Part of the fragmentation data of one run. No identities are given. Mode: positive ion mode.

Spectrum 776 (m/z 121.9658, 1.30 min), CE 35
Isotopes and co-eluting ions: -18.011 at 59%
94.065 | 999; 95.049 | 440; 90.974 | 412

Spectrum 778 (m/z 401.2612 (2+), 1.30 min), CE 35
173.458 | 999; 173.467 | 231; 687.472 | 115; 599.415 | 98; 89.059 | 95; 208.238 | 93; 348.708 | 92; 413.089 | 85; 200.430 | 84; 132.339 | 83

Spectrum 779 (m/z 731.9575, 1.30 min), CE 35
89.060 | 999; 133.086 | 778; 177.112 | 240; 221.140 | 230; 549.778 | 118; 264.063 | 115; 397.742 | 114; 90.040 | 101

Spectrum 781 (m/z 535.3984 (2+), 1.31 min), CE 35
133.085 | 999; 173.457 | 533; 491.429 | 428; 332.547 | 347; 429.309 | 340; 913.590 | 324; 172.092 | 310; 618.556 | 306; 565.620 | 283; 186.816 | 253

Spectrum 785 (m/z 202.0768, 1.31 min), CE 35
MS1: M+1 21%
202.077 | 999; 173.458 | 174; 173.466 | 69; 173.451 | 55; 84.475 | 35; 125.085 | 34; 68.674 | 34; 132.754 | 34; 58.806 | 33; 86.865 | 33

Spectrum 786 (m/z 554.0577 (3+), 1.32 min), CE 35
173.460 | 999; 177.111 | 383; 355.069 | 307; 1314.058 | 278; 588.015 | 220; 935.778 | 219; 649.322 | 211; 499.981 | 194; 194.291 | 181; 139.626 | 170

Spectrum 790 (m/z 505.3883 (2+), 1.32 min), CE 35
173.457 | 999; 133.085 | 807; 173.466 | 538; 362.222 | 513; 177.111 | 396; 221.138 | 224; 199.124 | 219; 547.331 | 209; 542.403 | 173; 102.067 | 168

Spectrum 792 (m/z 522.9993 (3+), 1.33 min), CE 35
173.463 | 999; 133.085 | 507; 177.111 | 289; 173.454 | 266; 199.124 | 215; 371.278 | 158; 1476.142 | 157; 1059.693 | 154; 1476.533 | 145; 146.093 | 141

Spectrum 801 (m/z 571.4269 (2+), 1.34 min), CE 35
173.460 | 999; 133.085 | 575; 177.111 | 341; 221.138 | 182; 428.761 | 149; 199.124 | 117; 680.869 | 110; 312.214 | 105; 325.358 | 104; 870.913 | 103

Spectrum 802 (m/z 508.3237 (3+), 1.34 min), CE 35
173.456 | 999; 133.085 | 879; 491.430 | 805; 177.111 | 644; 173.466 | 494; 221.137 | 282; 1267.973 | 217; 799.226 | 214; 1290.596 | 199; 869.331 | 195

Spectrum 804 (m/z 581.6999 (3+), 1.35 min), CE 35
537.533 | 999; 147.358 | 668; 282.277 | 574; 147.351 | 432; 173.457 | 414; 147.367 | 330; 147.375 | 312; 1185.533 | 306; 621.217 | 282; 147.343 | 271

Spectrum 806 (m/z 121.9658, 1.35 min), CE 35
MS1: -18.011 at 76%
80.049 | 999

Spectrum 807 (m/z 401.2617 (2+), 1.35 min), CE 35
173.462 | 999; 89.059 | 201; 256.816 | 158; 693.329 | 155; 381.013 | 143; 318.678 | 140; 108.285 | 117; 102.067 | 113; 113.604 | 112; 145.005 | 106

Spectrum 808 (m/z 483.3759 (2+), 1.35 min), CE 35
173.460 | 999; 133.085 | 209; 283.175 | 90; 177.112 | 82; 385.072 | 79; 505.918 | 67; 410.054 | 59; 751.937 | 57; 340.282 | 56; 139.415 | 53

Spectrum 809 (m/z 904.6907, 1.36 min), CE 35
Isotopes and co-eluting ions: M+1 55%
133.085 | 999; 865.740 | 959; 833.700 | 920; 842.540 | 880; 783.610 | 836; 409.166 | 800; 370.773 | 794; 286.125 | 758; 282.821 | 747; 294.054 | 724

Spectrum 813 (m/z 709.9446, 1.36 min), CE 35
89.060 | 999; 664.462 | 626; 133.086 | 513; 496.272 | 505; 552.334 | 372; 608.397 | 356; 177.112 | 319; 495.267 | 310; 87.044 | 225; 240.903 | 181

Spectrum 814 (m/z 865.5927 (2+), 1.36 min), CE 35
173.457 | 999; 173.466 | 378; 315.213 | 134; 429.878 | 131; 1078.598 | 128; 304.265 | 128; 1065.631 | 126; 821.744 | 124; 353.949 | 121; 1525.209 | 121

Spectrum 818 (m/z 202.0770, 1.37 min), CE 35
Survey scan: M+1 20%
202.077 | 999; 57.011 | 34; 117.908 | 34; 145.109 | 32; 132.902 | 31; 192.942 | 30; 144.833 | 27

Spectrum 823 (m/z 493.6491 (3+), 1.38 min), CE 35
173.459 | 999; 133.085 | 337; 420.869 | 111; 447.184 | 102; 623.355 | 98; 1286.984 | 97; 1113.189 | 96; 614.342 | 94; 177.112 | 88; 591.992 | 86

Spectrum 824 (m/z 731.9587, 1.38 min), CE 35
89.060 | 999; 133.086 | 686; 87.044 | 303; 177.112 | 271; 720.906 | 251; 450.066 | 234; 221.138 | 230; 388.232 | 227; 129.930 | 200; 284.205 | 195

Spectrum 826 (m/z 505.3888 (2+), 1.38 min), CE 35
173.463 | 999; 133.085 | 484; 362.724 | 412; 173.454 | 223; 177.112 | 184; 845.453 | 173; 261.380 | 172; 199.697 | 170; 322.755 | 167; 686.778 | 155

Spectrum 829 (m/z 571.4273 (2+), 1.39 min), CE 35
173.461 | 999; 133.085 | 685; 177.112 | 235; 563.414 | 171; 221.138 | 153; 769.466 | 135; 937.211 | 130; 134.089 | 123; 286.984 | 120; 816.545 | 114

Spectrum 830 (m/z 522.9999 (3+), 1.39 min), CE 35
173.460 | 999; 133.085 | 451; 221.137 | 253; 177.112 | 237; 199.125 | 148; 1044.347 | 134; 581.940 | 119; 371.129 | 117; 810.011 | 117; 952.343 | 115

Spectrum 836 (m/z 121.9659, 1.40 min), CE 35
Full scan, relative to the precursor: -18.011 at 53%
94.065 | 999; 105.033 | 766

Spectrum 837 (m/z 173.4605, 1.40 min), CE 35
85.059 | 999; 148.920 | 866; 102.048 | 859; 168.856 | 745; 59.918 | 664

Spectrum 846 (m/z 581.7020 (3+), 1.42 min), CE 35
173.465 | 999; 173.455 | 798; 537.533 | 685; 282.278 | 569; 299.304 | 263; 221.138 | 257; 177.111 | 251; 749.244 | 230; 252.613 | 211; 281.294 | 208

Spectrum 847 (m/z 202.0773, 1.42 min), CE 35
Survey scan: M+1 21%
202.077 | 999; 66.913 | 32; 54.902 | 26

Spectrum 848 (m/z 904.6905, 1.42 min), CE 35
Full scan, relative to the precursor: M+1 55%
297.000 | 999; 244.041 | 941; 640.627 | 925; 510.519 | 921; 498.921 | 916; 395.123 | 846; 429.203 | 816; 254.935 | 796; 240.799 | 792; 156.844 | 755

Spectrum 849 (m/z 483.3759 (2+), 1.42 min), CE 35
133.085 | 999; 173.460 | 746; 177.111 | 654; 147.355 | 501; 147.365 | 450; 283.174 | 406; 147.374 | 355; 606.212 | 330; 852.037 | 330; 828.511 | 315

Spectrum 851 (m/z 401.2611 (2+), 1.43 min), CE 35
173.463 | 999; 89.059 | 210; 133.085 | 144; 318.144 | 128; 208.588 | 122; 262.813 | 119; 232.628 | 116; 154.382 | 113; 176.677 | 111; 137.986 | 105

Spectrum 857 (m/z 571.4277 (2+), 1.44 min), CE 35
173.457 | 999; 133.085 | 606; 177.111 | 494; 173.467 | 346; 221.137 | 254; 563.417 | 172; 199.125 | 167; 563.920 | 154; 428.763 | 144; 134.089 | 137

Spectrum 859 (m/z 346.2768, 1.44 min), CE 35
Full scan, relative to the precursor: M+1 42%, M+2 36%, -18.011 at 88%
93.036 | 999; 304.229 | 899; 75.026 | 526; 117.072 | 480; 85.960 | 230; 62.993 | 230; 219.970 | 214; 287.977 | 205; 69.935 | 192

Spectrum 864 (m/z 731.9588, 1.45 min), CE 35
89.060 | 999; 133.086 | 672; 87.044 | 283; 177.113 | 210; 252.750 | 146; 418.055 | 142; 202.773 | 138; 611.081 | 133; 572.419 | 132

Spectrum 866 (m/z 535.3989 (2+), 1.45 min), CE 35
173.463 | 999; 133.085 | 747; 765.978 | 328; 695.382 | 324; 235.451 | 280; 286.826 | 277; 177.111 | 270; 262.334 | 263; 193.174 | 262; 186.602 | 260

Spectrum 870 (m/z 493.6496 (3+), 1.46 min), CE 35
173.464 | 999; 133.085 | 672; 177.111 | 512; 173.454 | 478; 221.138 | 227; 867.265 | 210; 602.483 | 202; 383.773 | 189; 466.994 | 187; 339.043 | 186

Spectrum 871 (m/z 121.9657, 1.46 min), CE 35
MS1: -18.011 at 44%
80.049 | 999; 93.057 | 641; 106.947 | 491; 104.066 | 459

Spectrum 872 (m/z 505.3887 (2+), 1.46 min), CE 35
173.460 | 999; 133.085 | 326; 328.028 | 126; 237.130 | 121; 562.661 | 120; 156.601 | 111; 167.687 | 109; 303.040 | 108; 399.211 | 104; 142.670 | 100

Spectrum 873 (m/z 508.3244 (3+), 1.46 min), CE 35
133.085 | 999; 491.429 | 879; 177.111 | 493; 147.355 | 404; 147.363 | 361; 173.460 | 356; 147.373 | 285; 505.862 | 252; 199.124 | 223; 1397.153 | 209

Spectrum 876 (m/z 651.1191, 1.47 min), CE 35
89.059 | 999; 133.085 | 572; 177.112 | 352; 138.960 | 334; 636.304 | 301; 239.744 | 293; 285.964 | 284; 289.976 | 282; 442.453 | 272; 267.981 | 272

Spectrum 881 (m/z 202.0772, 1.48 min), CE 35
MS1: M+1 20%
202.077 | 999; 185.823 | 32; 195.096 | 30; 107.145 | 29

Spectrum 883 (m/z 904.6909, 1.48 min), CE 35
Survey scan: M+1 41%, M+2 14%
133.086 | 999; 150.870 | 968; 785.367 | 966; 376.817 | 925; 464.024 | 885; 344.288 | 851; 342.068 | 846; 176.216 | 841; 365.345 | 806; 112.131 | 611

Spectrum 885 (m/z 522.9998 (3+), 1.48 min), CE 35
133.085 | 999; 173.458 | 483; 147.347 | 440; 147.357 | 425; 147.365 | 408; 147.339 | 323; 177.111 | 322; 147.374 | 320; 1019.877 | 305; 147.383 | 295

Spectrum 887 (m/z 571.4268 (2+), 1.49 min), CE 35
173.459 | 999; 133.085 | 418; 177.111 | 235; 813.356 | 95; 221.137 | 94; 515.302 | 90; 549.437 | 90; 627.721 | 89; 405.896 | 87; 485.347 | 85

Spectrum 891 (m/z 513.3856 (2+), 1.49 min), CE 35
133.085 | 999; 147.349 | 921; 173.458 | 791; 147.377 | 777; 147.359 | 736; 177.111 | 710; 147.369 | 619; 147.341 | 558; 361.304 | 556; 701.196 | 540

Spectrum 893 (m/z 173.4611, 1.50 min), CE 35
173.458 | 999; 130.368 | 166; 50.332 | 155; 78.993 | 150; 72.868 | 148; 123.832 | 148

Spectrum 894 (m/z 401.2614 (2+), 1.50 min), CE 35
173.457 | 999; 173.466 | 498; 133.085 | 463; 89.059 | 299; 411.027 | 265; 169.171 | 252; 737.943 | 249; 295.020 | 243; 255.630 | 230; 349.996 | 228

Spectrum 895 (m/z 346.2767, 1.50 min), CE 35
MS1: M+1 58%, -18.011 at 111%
93.036 | 999; 304.229 | 870; 75.026 | 734; 117.073 | 573; 64.011 | 274; 245.975 | 210; 72.894 | 210; 118.020 | 201; 182.008 | 178

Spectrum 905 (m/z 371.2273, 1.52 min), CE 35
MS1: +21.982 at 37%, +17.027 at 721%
89.059 | 999; 73.876 | 761; 154.979 | 596; 243.986 | 563; 129.937 | 556; 281.871 | 547; 92.949 | 538; 133.085 | 534

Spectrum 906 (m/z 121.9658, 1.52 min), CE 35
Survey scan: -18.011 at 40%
80.049 | 999; 94.065 | 844; 82.976 | 605

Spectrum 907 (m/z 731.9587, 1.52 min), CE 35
89.060 | 999; 133.086 | 454; 87.044 | 327; 337.371 | 174; 116.862 | 165; 354.664 | 162; 396.475 | 148; 148.085 | 126

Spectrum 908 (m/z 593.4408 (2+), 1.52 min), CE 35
133.085 | 999; 147.356 | 806; 173.457 | 711; 147.338 | 680; 147.347 | 620; 147.375 | 585; 1022.844 | 492; 850.372 | 472; 221.138 | 469; 798.790 | 465

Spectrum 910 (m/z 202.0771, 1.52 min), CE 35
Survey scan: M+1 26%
202.077 | 999; 99.996 | 37; 185.842 | 35; 190.067 | 30

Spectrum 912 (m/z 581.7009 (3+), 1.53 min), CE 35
173.464 | 999; 537.534 | 612; 282.277 | 373; 173.455 | 287; 177.111 | 280; 1082.120 | 206; 1553.119 | 167; 481.133 | 164; 977.529 | 162; 218.941 | 157

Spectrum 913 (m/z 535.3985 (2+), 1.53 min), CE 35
133.085 | 999; 147.360 | 617; 173.460 | 576; 147.369 | 474; 147.341 | 438; 423.216 | 418; 274.819 | 363; 406.748 | 360; 391.864 | 324; 147.350 | 290

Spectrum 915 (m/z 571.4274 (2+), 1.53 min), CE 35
133.085 | 999; 173.465 | 801; 173.455 | 559; 221.138 | 255; 177.111 | 223; 808.567 | 182; 428.763 | 181; 420.943 | 177; 864.192 | 175; 1115.249 | 168

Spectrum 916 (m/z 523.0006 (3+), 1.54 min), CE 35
173.461 | 999; 133.085 | 560; 177.111 | 197; 1018.088 | 156; 694.313 | 151; 870.403 | 122; 366.618 | 113; 249.218 | 112; 187.060 | 109; 196.179 | 105

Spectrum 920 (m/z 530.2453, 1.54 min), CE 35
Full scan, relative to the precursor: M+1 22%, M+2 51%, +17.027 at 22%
280.822 | 999; 379.274 | 931; 375.094 | 815; 142.077 | 806; 129.925 | 770

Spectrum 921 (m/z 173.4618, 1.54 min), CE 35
173.462 | 999; 160.722 | 316; 73.624 | 285

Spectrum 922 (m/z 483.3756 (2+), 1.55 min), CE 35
173.461 | 999; 133.085 | 118; 278.134 | 68; 243.151 | 68; 284.179 | 63; 171.866 | 62; 551.075 | 59; 660.168 | 58; 343.790 | 58; 177.111 | 58

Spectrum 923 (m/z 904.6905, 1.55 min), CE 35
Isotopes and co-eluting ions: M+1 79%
800.026 | 999; 559.603 | 771; 255.286 | 767; 233.260 | 751; 706.318 | 725; 427.400 | 705; 142.820 | 620; 115.005 | 587; 125.860 | 554; 128.988 | 553

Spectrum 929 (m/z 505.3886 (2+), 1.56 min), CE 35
173.460 | 999; 409.244 | 877; 133.085 | 839; 147.356 | 759; 147.366 | 578; 147.349 | 565; 147.338 | 519; 225.927 | 431; 240.462 | 430; 798.465 | 428

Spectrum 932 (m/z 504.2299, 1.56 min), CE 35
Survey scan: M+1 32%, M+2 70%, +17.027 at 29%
480.824 | 999; 207.857 | 847; 74.010 | 834; 326.145 | 821; 94.064 | 783; 473.139 | 729; 97.869 | 718; 136.175 | 718

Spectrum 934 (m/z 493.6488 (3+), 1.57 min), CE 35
173.463 | 999; 133.085 | 563; 173.454 | 202; 177.111 | 189; 609.856 | 167; 735.714 | 165; 234.461 | 163; 168.172 | 145; 460.052 | 134; 146.424 | 122

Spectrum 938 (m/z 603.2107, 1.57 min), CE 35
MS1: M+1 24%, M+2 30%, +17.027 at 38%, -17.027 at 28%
409.245 | 999; 426.271 | 693; 489.201 | 413; 89.059 | 253; 402.430 | 194; 427.022 | 185; 418.446 | 180; 263.928 | 176; 391.726 | 169

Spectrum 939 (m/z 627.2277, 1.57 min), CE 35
89.059 | 999; 133.086 | 971; 433.264 | 962; 513.219 | 911; 404.791 | 558; 119.087 | 531; 534.288 | 528; 373.417 | 522; 90.922 | 486; 503.335 | 478

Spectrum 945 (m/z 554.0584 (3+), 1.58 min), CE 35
173.463 | 999; 177.111 | 303; 371.100 | 235; 1187.559 | 214; 866.541 | 188; 781.434 | 184; 594.344 | 175; 238.431 | 174; 490.550 | 172; 780.414 | 171

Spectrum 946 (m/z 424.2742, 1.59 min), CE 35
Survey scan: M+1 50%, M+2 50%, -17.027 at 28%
89.059 | 999; 239.147 | 923; 133.085 | 564; 395.050 | 278

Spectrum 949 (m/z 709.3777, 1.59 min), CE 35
496.272 | 999; 664.461 | 528; 552.335 | 520; 495.268 | 467; 440.209 | 382; 608.398 | 342; 439.206 | 245; 383.143 | 190; 551.331 | 176; 384.147 | 172

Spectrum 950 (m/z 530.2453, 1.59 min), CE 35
173.462 | 999; 211.485 | 156; 231.382 | 155; 392.563 | 154; 417.726 | 154; 526.016 | 145; 292.379 | 138; 216.400 | 136; 300.132 | 128; 105.752 | 127

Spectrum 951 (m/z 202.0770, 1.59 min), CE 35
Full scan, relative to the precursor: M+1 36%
202.077 | 999; 173.457 | 244; 173.466 | 99; 106.299 | 37; 78.139 | 35; 126.605 | 34; 125.299 | 32; 55.650 | 31; 69.933 | 30

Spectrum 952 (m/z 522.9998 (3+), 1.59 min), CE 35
173.464 | 999; 133.085 | 510; 173.455 | 410; 409.243 | 395; 409.403 | 318; 391.394 | 258; 426.270 | 211; 221.138 | 197; 177.112 | 194; 721.784 | 192

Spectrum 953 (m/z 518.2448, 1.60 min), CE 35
87.044 | 999; 482.717 | 898; 338.920 | 783; 153.194 | 762; 198.786 | 737; 219.231 | 661

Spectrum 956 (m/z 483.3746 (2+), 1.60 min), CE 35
173.462 | 999; 133.085 | 212; 177.111 | 146; 340.207 | 128; 285.913 | 123; 552.589 | 108; 437.780 | 106; 480.036 | 102; 274.841 | 101; 343.920 | 100

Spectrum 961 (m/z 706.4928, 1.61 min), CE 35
495.269 | 999; 663.457 | 875; 439.206 | 674; 607.394 | 645; 551.332 | 480; 383.144 | 348; 327.078 | 208; 579.366 | 146; 615.994 | 124; 176.207 | 120

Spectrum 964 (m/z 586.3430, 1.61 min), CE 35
474.311 | 999; 530.373 | 495; 418.249 | 476; 362.187 | 342; 306.124 | 234; 391.393 | 55; 409.403 | 35; 282.160 | 30; 250.061 | 29; 83.085 | 28

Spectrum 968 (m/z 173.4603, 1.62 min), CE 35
173.462 | 999; 59.102 | 164; 82.289 | 156; 170.818 | 153; 142.475 | 148; 57.708 | 145; 119.699 | 143; 118.244 | 141; 82.293 | 140; 148.746 | 139

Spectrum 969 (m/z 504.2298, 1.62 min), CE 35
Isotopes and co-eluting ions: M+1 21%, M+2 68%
199.168 | 999; 151.095 | 962; 89.059 | 727; 470.728 | 683; 123.869 | 645

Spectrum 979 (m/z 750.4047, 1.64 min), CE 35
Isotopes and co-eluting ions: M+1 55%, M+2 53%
709.379 | 999; 750.404 | 205; 693.347 | 170; 734.374 | 33; 487.181 | 26; 471.150 | 25; 495.265 | 21

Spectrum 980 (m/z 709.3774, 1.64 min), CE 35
496.272 | 999; 440.209 | 560; 552.335 | 482; 495.268 | 467; 664.461 | 455; 439.206 | 406; 384.147 | 370; 383.143 | 332; 608.398 | 308; 327.080 | 214

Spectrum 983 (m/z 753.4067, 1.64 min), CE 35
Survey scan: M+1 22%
712.380 | 999; 696.349 | 215; 753.407 | 86; 711.378 | 40; 680.315 | 26; 656.323 | 25; 133.085 | 21

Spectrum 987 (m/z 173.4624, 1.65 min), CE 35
95.369 | 999; 99.208 | 986; 87.351 | 974

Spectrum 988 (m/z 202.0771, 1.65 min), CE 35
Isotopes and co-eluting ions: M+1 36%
202.077 | 999; 159.881 | 30; 56.074 | 29; 95.961 | 28; 66.100 | 27; 56.937 | 27

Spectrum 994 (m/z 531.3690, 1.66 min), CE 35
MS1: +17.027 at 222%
440.899 | 999; 408.268 | 890; 279.115 | 832; 219.092 | 816; 92.937 | 766

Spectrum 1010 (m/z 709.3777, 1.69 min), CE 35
664.461 | 999; 496.272 | 683; 608.398 | 517; 552.335 | 361; 495.269 | 340; 440.209 | 321; 439.206 | 234; 383.143 | 217; 384.147 | 172; 327.080 | 127

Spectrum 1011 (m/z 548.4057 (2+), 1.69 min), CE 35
992.742 | 999; 133.085 | 912; 177.111 | 659; 548.406 | 393; 173.462 | 384; 221.137 | 363; 993.750 | 322; 383.331 | 274; 117.090 | 249; 1078.783 | 246

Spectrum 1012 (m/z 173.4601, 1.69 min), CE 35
173.459 | 999; 131.085 | 687; 91.054 | 242; 61.464 | 203; 166.294 | 201; 90.328 | 189

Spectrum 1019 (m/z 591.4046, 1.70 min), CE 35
338.373 | 999; 495.683 | 920; 518.320 | 917; 87.914 | 916; 431.386 | 907; 268.216 | 847; 369.398 | 836; 196.035 | 809; 498.143 | 802; 84.870 | 763

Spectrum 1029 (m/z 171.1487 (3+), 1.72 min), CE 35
131.085 | 999; 173.132 | 792; 173.460 | 509; 105.069 | 289; 356.940 | 236; 390.244 | 214; 238.634 | 206; 231.691 | 198; 350.735 | 197; 81.899 | 191

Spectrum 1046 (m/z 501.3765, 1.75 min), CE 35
501.375 | 999; 449.294 | 114; 284.939 | 103; 176.135 | 99; 105.921 | 98; 421.420 | 92; 281.115 | 91; 346.390 | 90; 105.070 | 89; 71.977 | 88

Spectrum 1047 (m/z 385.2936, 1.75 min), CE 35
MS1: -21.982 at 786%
385.292 | 999; 324.325 | 185; 223.800 | 94; 114.014 | 85; 179.105 | 82; 325.954 | 81

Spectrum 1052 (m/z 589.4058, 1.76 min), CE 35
228.095 | 999; 148.811 | 921; 101.850 | 907; 244.012 | 886; 105.893 | 873; 444.051 | 873; 115.130 | 833

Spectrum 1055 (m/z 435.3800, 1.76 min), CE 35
173.463 | 999; 147.359 | 946; 147.349 | 860; 147.369 | 693; 147.338 | 539; 138.845 | 500; 147.379 | 479; 197.259 | 477; 158.852 | 430; 70.029 | 423

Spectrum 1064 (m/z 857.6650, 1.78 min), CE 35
177.112 | 999; 133.085 | 801; 650.265 | 615; 680.339 | 556; 382.868 | 458; 390.427 | 441; 117.090 | 388; 155.812 | 380; 209.164 | 376; 163.015 | 366

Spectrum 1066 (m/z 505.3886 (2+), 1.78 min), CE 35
133.085 | 999; 177.111 | 537; 362.222 | 458; 221.138 | 370; 199.125 | 189; 547.331 | 185; 503.305 | 157; 591.357 | 152; 362.723 | 148; 243.151 | 118

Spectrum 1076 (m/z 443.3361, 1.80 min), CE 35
443.333 | 999; 341.974 | 289; 290.891 | 266; 368.404 | 250; 434.492 | 243; 359.756 | 239; 240.935 | 234; 98.096 | 226; 119.121 | 205

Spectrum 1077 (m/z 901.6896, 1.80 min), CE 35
384.135 | 999; 300.201 | 969; 133.085 | 966; 258.207 | 938; 177.110 | 905; 105.964 | 716; 120.957 | 684; 105.039 | 650; 109.128 | 605; 103.885 | 530

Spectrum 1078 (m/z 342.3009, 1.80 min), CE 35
193.036 | 999; 84.105 | 920; 295.146 | 901; 137.095 | 850

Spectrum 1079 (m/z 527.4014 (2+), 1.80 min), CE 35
133.085 | 999; 177.112 | 484; 384.235 | 354; 221.138 | 318; 199.125 | 177; 547.330 | 153; 635.382 | 136; 591.356 | 134; 518.887 | 131; 243.151 | 116

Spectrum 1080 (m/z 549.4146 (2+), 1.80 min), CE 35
133.085 | 999; 177.111 | 551; 221.138 | 345; 406.248 | 256; 199.125 | 190; 591.357 | 135; 635.383 | 120; 341.341 | 120; 117.090 | 117; 406.750 | 116

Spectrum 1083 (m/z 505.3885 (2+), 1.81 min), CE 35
133.085 | 999; 177.111 | 435; 363.225 | 343; 134.089 | 246; 362.724 | 217; 221.138 | 174; 221.639 | 139; 178.115 | 135; 199.626 | 105; 497.880 | 104

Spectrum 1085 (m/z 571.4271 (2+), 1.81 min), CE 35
133.085 | 999; 177.111 | 584; 221.137 | 326; 173.462 | 246; 562.914 | 216; 428.260 | 211; 243.150 | 210; 199.124 | 198; 696.437 | 189; 784.487 | 188

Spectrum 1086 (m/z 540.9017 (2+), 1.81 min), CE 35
133.085 | 999; 327.201 | 378; 173.458 | 363; 177.111 | 361; 241.216 | 219; 221.137 | 183; 341.180 | 165; 523.421 | 156; 523.382 | 140; 199.125 | 109

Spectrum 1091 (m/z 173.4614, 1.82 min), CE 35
59.049 | 999; 128.006 | 435; 131.084 | 432; 145.942 | 427; 57.070 | 406; 65.048 | 400; 123.885 | 380

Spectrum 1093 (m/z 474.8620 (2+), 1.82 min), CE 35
133.085 | 999; 459.279 | 906; 173.465 | 657; 173.455 | 515; 177.111 | 310; 653.919 | 221; 871.442 | 210; 321.439 | 204; 490.164 | 199; 593.481 | 196

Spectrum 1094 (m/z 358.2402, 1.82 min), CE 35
207.183 | 999; 341.700 | 960; 204.027 | 912; 199.793 | 902; 285.102 | 901; 158.891 | 856; 330.266 | 856; 85.053 | 854; 77.076 | 837; 89.970 | 741

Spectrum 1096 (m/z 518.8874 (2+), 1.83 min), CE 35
133.085 | 999; 177.111 | 399; 503.305 | 279; 221.137 | 249; 173.463 | 167; 591.358 | 137; 384.234 | 131; 147.346 | 113; 147.356 | 105; 147.366 | 98

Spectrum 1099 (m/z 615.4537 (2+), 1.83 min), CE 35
133.085 | 999; 177.112 | 492; 221.138 | 179; 173.459 | 167; 117.090 | 141; 341.341 | 99; 828.515 | 71; 607.444 | 70; 606.941 | 66; 385.368 | 66

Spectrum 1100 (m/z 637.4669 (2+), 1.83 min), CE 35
133.085 | 999; 177.111 | 501; 221.137 | 293; 199.124 | 165; 341.340 | 160; 117.091 | 137; 629.451 | 127; 628.949 | 117; 385.366 | 105; 784.482 | 104

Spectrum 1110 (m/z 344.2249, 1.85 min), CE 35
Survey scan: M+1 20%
89.059 | 999; 133.085 | 872; 327.200 | 603; 247.130 | 459; 229.953 | 416; 245.265 | 415; 102.973 | 364; 98.943 | 352

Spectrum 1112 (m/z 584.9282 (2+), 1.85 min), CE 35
133.085 | 999; 173.464 | 622; 177.111 | 423; 173.454 | 237; 221.137 | 236; 1124.819 | 213; 117.091 | 149; 283.175 | 135; 740.461 | 119; 338.013 | 114

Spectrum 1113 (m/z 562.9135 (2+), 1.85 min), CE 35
173.459 | 999; 133.085 | 803; 177.111 | 378; 1080.796 | 178; 221.138 | 124; 117.090 | 113; 199.124 | 98; 265.163 | 94; 591.361 | 89; 341.340 | 87

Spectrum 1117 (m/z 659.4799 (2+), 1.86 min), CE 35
133.085 | 999; 177.111 | 442; 173.462 | 396; 221.137 | 290; 117.090 | 168; 134.089 | 108; 651.467 | 94; 341.341 | 93; 1125.825 | 89; 265.163 | 86

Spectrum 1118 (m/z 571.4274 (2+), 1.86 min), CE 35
133.085 | 999; 173.461 | 560; 177.111 | 452; 221.137 | 225; 696.435 | 152; 948.721 | 147; 117.090 | 113; 341.341 | 107; 481.008 | 100; 800.138 | 100

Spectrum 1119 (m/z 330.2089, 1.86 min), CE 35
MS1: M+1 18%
173.458 | 999; 98.984 | 222; 173.467 | 163; 86.522 | 85; 125.382 | 82; 198.888 | 81; 102.504 | 75

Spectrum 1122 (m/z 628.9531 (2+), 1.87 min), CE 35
173.463 | 999; 133.085 | 979; 177.111 | 528; 221.137 | 350; 173.454 | 221; 1212.865 | 183; 371.229 | 156; 638.918 | 148; 723.432 | 143; 175.096 | 139

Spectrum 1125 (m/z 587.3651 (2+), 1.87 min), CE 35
1052.632 | 999; 133.085 | 595; 1053.635 | 318; 177.111 | 298; 225.127 | 266; 173.464 | 236; 147.080 | 172; 1035.606 | 166; 948.569 | 147; 269.153 | 135

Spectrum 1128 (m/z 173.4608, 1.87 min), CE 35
91.996 | 999; 53.059 | 910; 152.094 | 872; 67.085 | 866; 136.099 | 853

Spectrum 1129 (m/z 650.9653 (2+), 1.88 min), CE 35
173.460 | 999; 133.085 | 829; 177.111 | 525; 117.090 | 180; 221.137 | 131; 385.367 | 106; 1254.884 | 98; 360.171 | 97; 321.787 | 96; 1140.279 | 94

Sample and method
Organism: Homo sapiens
MS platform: Obitrap ID-X Tribrid
Sample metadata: method: HILIC, positive ESI, metabolomics; material: tibial bone; decomposition stage: Skeletonised; time: 219 days post-mortem; clinical group: deceased body donor
Project: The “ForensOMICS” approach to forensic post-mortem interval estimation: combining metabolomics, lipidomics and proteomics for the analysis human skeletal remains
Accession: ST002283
